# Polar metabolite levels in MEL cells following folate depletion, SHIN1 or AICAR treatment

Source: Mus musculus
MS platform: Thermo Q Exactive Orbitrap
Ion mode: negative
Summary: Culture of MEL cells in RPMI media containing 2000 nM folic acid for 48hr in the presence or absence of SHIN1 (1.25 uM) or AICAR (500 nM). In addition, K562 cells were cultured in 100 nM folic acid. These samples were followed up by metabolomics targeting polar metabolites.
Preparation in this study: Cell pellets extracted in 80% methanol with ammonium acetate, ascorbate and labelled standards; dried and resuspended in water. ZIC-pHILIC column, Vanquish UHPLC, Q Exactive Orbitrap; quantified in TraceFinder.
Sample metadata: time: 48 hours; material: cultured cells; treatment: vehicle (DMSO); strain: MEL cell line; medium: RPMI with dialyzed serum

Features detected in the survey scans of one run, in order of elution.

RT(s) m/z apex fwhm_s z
583 226.035 1.2e5 9 -
583 77.028 1.2e5 14 -
583 135.971 7.5e4 11 -
585 316.067 8.7e5 16 -
585 348.057 4.8e5 14 -
585 235.046 2.8e5 16 -
585 78.959 2.4e5 9 -
585 279.036 2.1e5 11 -
585 315.035 2.0e5 18 -
585 239.003 1.7e5 20 -
585 317.032 1.6e5 20 -
585 347.043 1.5e5 11 -
585 521.132 1.4e5 9 -
585 382.100 1.2e5 9 -
585 126.019 1.1e5 18 -
585 141.019 1.1e5 11 -
585 364.052 8.6e4 11 -
585 278.068 8.4e4 9 -
585 258.025 8.1e4 9 -
585 270.025 6.8e4 32 -
588 146.037 8.5e5 9 -
588 110.985 4.8e5 11 -
588 127.004 4.8e5 11 -
588 146.035 4.4e5 11 -
588 317.015 4.4e5 34 -
588 275.040 3.9e5 57 -
588 202.003 3.8e5 16 -
588 146.058 3.7e5 9 -
588 314.051 3.7e5 11 1
588 128.040 3.0e5 11 -
588 88.988 2.7e5 46 -
588 259.009 2.6e5 27 -
588 353.072 2.5e5 16 -
588 288.072 2.2e5 32 -
588 240.051 2.2e5 14 -
588 337.062 2.1e5 14 -
588 313.067 2.1e5 14 -
588 170.009 2.0e5 14 -
588 272.041 2.0e5 34 -
588 288.036 1.8e5 64 -
588 262.056 1.7e5 20 -
588 338.073 1.6e5 14 -
588 250.093 1.6e5 11 -
588 317.051 1.6e5 16 -
588 220.028 1.5e5 9 -
588 416.083 1.3e5 14 -
588 287.004 1.3e5 14 -
588 308.062 1.0e5 25 -
588 159.029 1.0e5 48 -
588 261.061 7.4e4 14 -
590 323.062 8.3e5 23 1
590 320.062 5.4e5 27 -
590 186.025 5.0e5 16 -
590 315.068 4.5e5 11 -
590 331.046 4.4e5 11 -
590 201.051 2.9e5 18 -
590 184.001 2.8e5 16 -
590 291.035 2.7e5 16 -
590 246.062 2.7e5 27 -
590 379.052 2.4e5 14 -
590 346.041 2.3e5 23 -
590 346.058 2.3e5 9 -
590 326.072 2.2e5 14 -
590 423.030 2.1e5 16 -
590 286.056 2.1e5 11 -
590 321.046 2.0e5 14 -
590 107.066 2.0e5 11 -
590 155.994 2.0e5 27 -
590 129.032 2.0e5 7 -
590 335.062 1.9e5 20 -
590 276.072 1.8e5 14 -
590 335.072 1.7e5 11 -
590 258.061 1.6e5 37 -
590 331.055 1.5e5 11 -
590 289.020 1.4e5 32 -
590 232.082 1.4e5 11 -
590 293.099 1.4e5 9 -
590 172.061 1.2e5 11 -
590 263.040 1.1e5 27 -
590 115.040 1.0e5 21 -
590 363.057 9.1e4 23 -
590 202.072 8.9e4 11 -
590 151.056 8.6e4 11 -
590 331.030 8.4e4 25 -
590 205.035 7.0e4 14 -
591 512.051 3.3e5 13 1
592 78.959 8.2e5 14 -
592 202.035 8.2e5 18 -
592 351.057 4.6e5 18 -
592 168.043 3.6e5 14 -
592 351.093 3.4e5 9 -
592 339.057 2.4e5 18 -
592 300.072 2.2e5 27 -
592 218.067 2.2e5 14 -
592 95.962 2.1e5 16 -
592 228.051 2.0e5 14 -
592 265.056 1.9e5 23 -
592 118.998 1.9e5 39 -
592 498.147 1.8e5 9 -
592 100.040 1.8e5 18 -
592 257.041 1.7e5 14 -
592 261.025 1.7e5 32 -
592 167.035 1.7e5 14 -
592 310.020 1.6e5 23 -
592 247.039 1.2e5 9 -
592 256.046 1.0e5 18 -
592 511.055 8.9e4 14 -
592 177.040 8.3e4 25 -
592 368.062 8.1e4 9 -
592 519.041 6.9e4 7 -
594 122.985 7.1e5 14 -
594 267.072 6.2e5 16 -
594 152.012 5.0e5 14 -
594 280.035 2.3e5 9 -
594 293.175 2.0e5 123 -
594 223.046 1.8e5 11 -
594 221.030 1.4e5 25 -
594 271.057 1.1e5 16 -
594 351.038 9.6e4 9 -
594 123.993 8.3e4 9 -
594 91.022 8.3e4 51 -
594 143.108 6.8e4 9 -
597 261.072 1.0e6 16 1
597 278.057 6.4e5 11 -
597 300.036 5.9e5 21 -
597 301.065 2.8e5 9 -
597 334.046 2.6e5 14 -
597 343.091 2.6e5 11 -
597 315.096 2.1e5 9 -
597 249.042 1.8e5 9 -
597 247.045 1.7e5 30 -
597 201.040 1.6e5 23 -
597 232.046 1.5e5 27 -
597 284.054 1.5e5 9 -
597 333.092 1.4e5 11 -
597 305.032 1.4e5 25 -
597 322.058 1.3e5 11 -
597 144.030 1.1e5 51 -
597 179.019 1.1e5 34 -
597 112.999 7.5e4 44 -
597 243.027 7.3e4 11 -
599 154.012 5.6e5 11 -
599 278.088 3.5e5 16 -
599 558.065 2.9e5 14 -
599 334.125 2.4e5 14 -
599 197.009 1.6e5 21 -
599 124.988 1.3e5 62 -
599 172.010 1.1e5 9 -
599 133.027 1.1e5 11 -
599 103.999 1.1e5 66 -
599 334.058 1.0e5 16 -
599 374.086 9.1e4 11 -
601 272.053 3.9e5 14 -
601 363.073 3.9e5 14 -
601 319.076 3.8e5 11 -
601 347.122 3.4e5 14 -
601 290.051 3.3e5 27 -
601 200.020 2.0e5 34 -
601 237.124 1.8e5 121 -
601 352.069 1.8e5 14 -
601 230.030 1.1e5 18 -
601 182.993 1.0e5 21 -
601 419.046 8.9e4 11 -
601 341.109 8.8e4 14 -
601 126.019 8.5e4 46 -
601 312.057 8.1e4 9 -
601 301.039 7.9e4 18 -
601 184.025 7.3e4 18 -
601 127.999 7.2e4 51 -
604 297.036 9.9e5 14 1
604 336.109 9.0e5 11 -
604 277.056 7.2e5 32 -
604 171.006 4.2e5 14 -
604 329.120 3.1e5 11 -
604 199.024 2.8e5 25 -
604 164.050 2.1e5 14 -
604 190.052 1.5e5 18 -
604 273.025 1.4e5 34 -
604 495.127 1.3e5 9 -
604 316.031 9.0e4 23 -
604 215.019 7.5e4 16 -
604 233.030 7.3e4 23 -
605 509.101 2.4e5 11 1
606 268.030 4.3e5 18 -
606 351.102 4.2e5 16 1
606 110.024 2.3e5 39 -
606 212.020 1.8e5 23 -
606 165.053 1.8e5 18 -
606 282.083 1.8e5 11 -
606 448.103 1.8e5 11 -
606 319.030 1.4e5 16 -
606 204.036 1.3e5 21 -
606 321.094 1.1e5 32 -
606 240.015 1.1e5 16 -
606 267.033 1.1e5 21 -
606 220.013 1.1e5 16 -
606 333.046 1.0e5 16 -
606 344.083 8.7e4 9 -
606 299.052 8.6e4 23 -
606 309.046 7.4e4 11 -
606 234.061 7.3e4 32 -
606 346.007 7.2e4 21 -
606 258.025 7.1e4 18 -
606 317.062 7.0e4 41 -
608 186.038 7.1e5 21 -
608 248.077 5.8e5 11 -
608 234.025 5.4e5 14 1
608 201.004 5.4e5 14 1
608 229.035 5.1e5 50 1
608 160.025 4.1e5 14 -
608 350.053 3.8e5 16 -
608 306.046 3.4e5 18 -
608 409.098 2.7e5 16 -
608 382.079 2.5e5 21 -
608 411.068 2.1e5 14 -
608 278.051 1.9e5 18 -
608 344.026 1.9e5 14 -
608 491.095 1.7e5 11 -
608 300.048 1.7e5 16 -
608 119.035 1.6e5 50 -
608 243.014 1.5e5 18 -
608 349.057 1.3e5 21 -
608 211.001 1.1e5 16 -
608 198.040 1.0e5 48 -
608 460.073 9.8e4 16 -
608 171.030 9.1e4 9 -
608 261.061 8.4e4 21 -
608 360.057 7.5e4 18 -
608 269.041 7.3e4 11 -
610 362.073 6.2e5 21 -
610 346.056 2.8e5 14 -
610 466.002 2.8e5 16 1
610 447.991 1.8e5 14 -
610 380.064 1.5e5 18 -
610 125.047 1.5e5 16 -
610 487.099 1.4e5 11 -
610 359.037 1.1e5 9 -
610 510.073 9.6e4 20 -
610 249.061 8.7e4 11 -
610 502.118 7.7e4 8 -
610 448.004 7.1e4 14 -
613 71.014 8.1e5 16 -
613 158.993 5.9e5 14 -
613 313.044 3.5e5 11 -
613 364.052 3.5e5 14 -
613 293.051 1.2e5 39 -
613 112.040 1.1e5 64 -
613 394.092 7.5e4 9 -
613 944.141 7.0e4 9 -
615 323.028 2.7e5 14 -
615 520.117 2.2e5 25 -
615 73.029 2.1e5 14 -
615 219.051 1.3e5 14 -
615 243.098 1.2e5 14 -
615 208.028 1.1e5 16 -
615 494.046 1.0e5 11 -
615 617.061 1.0e5 11 -
615 644.028 8.4e4 14 -
615 226.035 8.2e4 14 -
615 230.078 7.7e4 14 -
615 162.012 7.2e4 16 -
615 632.072 6.8e4 14 -
617 628.058 6.9e5 16 1
617 219.014 5.7e5 21 -
617 331.007 1.6e5 9 -
617 111.020 1.5e5 18 -
617 322.044 1.4e5 14 -
617 606.023 1.3e5 14 -
617 378.032 1.3e5 23 -
617 710.051 1.1e5 14 -
617 274.020 8.9e4 16 -
617 356.002 8.3e4 9 -
617 290.087 7.7e4 11 -
617 353.036 7.7e4 37 -
617 217.035 7.6e4 44 -
620 143.994 9.6e5 11 -
620 361.017 9.6e5 9 1
620 168.990 9.4e5 11 -
620 176.020 6.2e5 11 -
620 72.009 4.2e5 11 -
620 379.030 2.7e5 14 -
620 116.983 2.0e5 48 -
620 157.014 1.8e5 28 -
620 236.041 1.6e5 11 -
620 265.020 1.6e5 16 -
620 204.015 1.4e5 16 -
620 347.002 1.2e5 9 -
620 124.040 1.1e5 57 -
620 352.057 1.0e5 21 -
620 306.066 9.6e4 14 -
620 184.061 9.5e4 18 -
620 356.047 8.9e4 11 -
620 246.968 8.1e4 9 -
620 203.067 7.8e4 21 -
620 362.036 7.5e4 18 -
622 409.042 5.8e5 12 1
622 401.057 5.5e5 16 1
622 343.042 5.0e5 11 1
622 143.035 4.3e5 14 -
622 391.032 3.5e5 14 -
622 249.025 2.0e5 18 -
622 427.053 1.9e5 14 -
622 419.068 1.8e5 16 -
622 218.030 1.6e5 25 -
622 408.046 1.4e5 12 -
622 248.039 1.1e5 34 -
622 171.041 8.2e4 16 -
622 397.043 8.1e4 14 -
622 280.020 7.3e4 9 -
624 231.051 9.6e5 12 1
624 111.009 7.3e5 21 1
624 291.083 6.5e5 14 1
624 383.046 5.8e5 14 1
624 353.053 4.6e5 18 1
624 390.981 1.4e5 16 -
624 294.993 1.4e5 34 -
624 334.047 1.3e5 18 -
624 372.971 1.1e5 18 -
624 390.036 9.4e4 14 -
624 229.046 8.1e4 14 -
624 313.004 7.9e4 18 -
627 101.024 7.4e5 62 -
627 153.030 3.6e5 14 -
627 85.029 2.8e5 25 -
627 245.030 2.2e5 18 -
627 152.980 1.6e5 18 -
627 350.073 1.4e5 25 -
627 83.014 1.3e5 23 -
627 337.041 1.1e5 18 -
627 214.035 1.1e5 18 -
627 389.057 9.9e4 30 -
627 154.947 9.4e4 37 -
627 342.047 8.7e4 14 -
627 232.924 8.6e4 37 -
627 156.030 6.8e4 35 -
629 247.030 6.0e5 14 -
629 407.027 3.6e5 16 1
629 371.047 2.9e5 18 -
629 330.046 2.8e5 28 1
629 425.038 2.6e5 18 -
629 90.971 2.4e5 69 -
629 239.016 1.9e5 12 -
629 229.083 1.6e5 14 -
629 254.697 1.1e5 12 -
629 135.971 1.1e5 30 -
629 399.042 1.1e5 12 -
629 406.031 1.0e5 12 -
631 341.072 6.4e5 23 1
631 351.037 5.0e5 16 1
631 260.041 4.2e5 14 -
631 172.958 4.2e5 51 -
631 302.051 3.4e5 18 1
631 295.030 3.2e5 14 1
631 423.022 2.4e5 12 -
631 320.062 2.4e5 18 -
631 276.072 2.1e5 12 -
631 228.997 1.9e5 16 -
631 382.550 1.7e5 14 -
631 415.037 1.4e5 9 -
631 247.045 1.4e5 18 -
631 350.041 1.4e5 14 -
631 182.993 1.4e5 21 -
631 198.954 1.3e5 25 -
631 310.988 1.3e5 16 -
631 258.025 1.1e5 18 -
631 410.563 1.1e5 18 -
631 223.046 9.8e4 18 -
631 394.062 9.0e4 25 -
631 116.959 8.7e4 46 -
631 866.128 8.4e4 14 -
631 239.003 7.9e4 37 -
631 388.965 7.8e4 12 -
633 347.040 8.9e5 12 1
633 167.997 3.1e5 9 -
633 409.053 2.6e5 12 1
633 188.020 1.8e5 14 -
633 358.041 1.7e5 14 -
633 325.077 1.7e5 25 -
633 245.971 1.5e5 14 -
633 204.999 1.3e5 46 -
633 402.068 1.1e5 7 -
633 489.993 1.1e5 14 -
633 511.962 9.0e4 15 1
636 395.027 4.7e5 14 1
636 369.031 2.4e5 9 -
636 376.020 1.6e5 12 -
636 385.026 1.6e5 9 -
636 346.041 1.3e5 32 -
636 141.019 1.2e5 35 -
636 201.051 1.1e5 14 -
636 215.019 1.0e5 12 -
636 184.025 9.5e4 14 -
636 294.083 8.6e4 14 -
636 94.993 8.3e4 51 -
636 224.023 7.1e4 21 -
636 307.030 6.9e4 12 -
638 320.030 9.9e5 14 -
638 103.004 9.5e5 16 -
638 229.011 8.2e5 12 -
638 377.016 7.7e5 12 -
